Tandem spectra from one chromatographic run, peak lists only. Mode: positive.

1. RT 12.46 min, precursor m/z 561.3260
- 81.939:152
- 90.981:143
- 135.007:126
- 158.970:121
- 187.036:128
- 201.871:107
- 217.067:121
- 217.088:133
- 218.919:107
- 226.959:159
- 227.987:150
- 243.945:112
- 256.968:140
- 281.022:114
- 282.281:338
- 303.279:133
- 308.315:114
- 316.732:107
- 323.024:157
- 383.159:109
- 385.134:117
- 392.759:133
- 393.267:124
- 401.370:131
- 425.124:150
- 502.272:131
- 514.400:119
- 515.158:114
- 515.313:162
- 523.138:126
- 527.415:114
- 542.593:114
- 559.376:590
- 559.520:580
- 559.597:133
- 561.322:999

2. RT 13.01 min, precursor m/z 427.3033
- 107.970:178
- 121.068:136
- 132.044:154
- 162.050:170
- 177.100:97
- 184.903:146
- 186.895:149
- 187.080:152
- 198.995:123
- 240.891:105
- 245.120:128
- 255.168:157
- 258.286:123
- 267.120:139
- 272.090:89
- 272.825:89
- 285.048:141
- 289.103:120
- 311.295:144
- 317.123:170
- 317.199:120
- 339.327:120
- 340.357:128
- 343.205:97
- 357.146:102
- 357.213:107
- 359.234:112
- 367.227:139
- 369.211:128
- 371.157:123
- 383.284:115
- 385.189:118
- 425.280:228
- 425.323:256
- 425.365:112
- 427.298:999

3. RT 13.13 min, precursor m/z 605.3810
- 90.064:75
- 124.096:109
- 143.016:68
- 200.960:71
- 204.086:68
- 207.127:40
- 238.230:41
- 261.172:48
- 285.109:66
- 324.964:45
- 329.220:43
- 360.203:67
- 360.705:43
- 415.231:45
- 422.689:45
- 437.243:51
- 438.291:61
- 469.231:78
- 521.417:61
- 531.964:42
- 533.446:53
- 536.660:47
- 537.396:999
- 537.461:153
- 538.047:40
- 538.398:257
- 539.403:185
- 539.948:41
- 542.501:40
- 542.543:57
- 545.501:47
- 555.491:70
- 603.271:40
- 603.354:42
- 603.404:239
- 603.520:46

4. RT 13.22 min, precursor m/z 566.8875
- 55.079:55
- 90.988:84
- 91.009:109
- 98.926:63
- 115.083:76
- 130.107:73
- 135.004:47
- 149.098:80
- 158.969:473
- 159.966:59
- 162.011:55
- 167.126:88
- 176.978:73
- 177.118:70
- 184.890:102
- 192.921:52
- 221.033:62
- 226.954:999
- 227.957:91
- 235.003:69
- 245.995:56
- 259.872:62
- 294.874:45
- 294.935:81
- 302.856:61
- 309.091:67
- 310.830:78
- 311.325:89
- 372.165:72
- 377.220:54
- 386.180:51
- 386.883:92
- 431.785:77
- 507.296:55
- 531.528:105
- 565.296:51

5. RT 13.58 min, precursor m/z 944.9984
- 129.121:545
- 174.071:647
- 185.130:647
- 214.914:636
- 229.930:579
- 230.893:647
- 244.091:659
- 248.969:829
- 260.100:659
- 272.864:761
- 295.916:670
- 296.977:534
- 311.931:545
- 318.914:659
- 337.816:704
- 362.927:602
- 371.180:545
- 379.223:590
- 392.888:636
- 421.920:534
- 466.470:556
- 482.770:704
- 485.297:659
- 492.735:659
- 540.760:556
- 554.286:761
- 671.059:874
- 685.597:693
- 754.973:749
- 768.662:999
- 780.413:556
- 791.711:829
- 791.956:602
- 836.892:636
- 880.836:579
- 931.424:795

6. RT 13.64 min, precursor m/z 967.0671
- 107.869:123
- 123.116:121
- 213.111:87
- 243.089:77
- 248.908:82
- 277.901:80
- 289.926:94
- 295.902:92
- 295.971:79
- 304.904:104
- 313.883:89
- 337.889:94
- 390.933:75
- 441.125:79
- 553.707:96
- 579.225:104
- 677.176:99
- 687.686:89
- 697.952:80
- 705.872:120
- 749.342:75
- 756.542:84
- 768.206:110
- 778.659:75
- 817.335:123
- 831.169:80
- 838.049:87
- 842.261:84
- 899.060:96
- 908.041:80
- 919.361:79
- 922.006:999
- 922.115:80
- 923.016:320
- 932.238:94
- 933.173:118

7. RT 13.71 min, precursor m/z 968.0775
- 177.092:97
- 208.985:113
- 227.996:105
- 250.864:79
- 259.895:77
- 294.966:99
- 336.167:69
- 360.161:79
- 375.929:79
- 423.412:144
- 432.389:162
- 439.494:170
- 446.111:79
- 475.187:73
- 502.754:89
- 558.925:75
- 636.737:77
- 667.846:71
- 696.739:91
- 778.848:115
- 806.257:116
- 811.798:97
- 813.805:73
- 814.701:81
- 827.631:89
- 829.491:95
- 830.184:109
- 844.732:111
- 850.676:144
- 855.431:71
- 922.009:999
- 922.124:111
- 923.026:255
- 924.013:158
- 927.407:105
- 951.228:150

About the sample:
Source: Mus musculus
MS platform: maXis
Preparation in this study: Tissue and swab extracts in ethanol-water (9:1) or methanol-water (1:1) with sulfa drug internal standards; reverse phase C18 LC-MS, ESI positive, maXis impact HD QTOF.
Sex: female
Method: extraction methanol-water (1:1); C18 positive ESI
Genotype: specific pathogen free
Health: healthy
Extract: methanol-water (1:1)
Project: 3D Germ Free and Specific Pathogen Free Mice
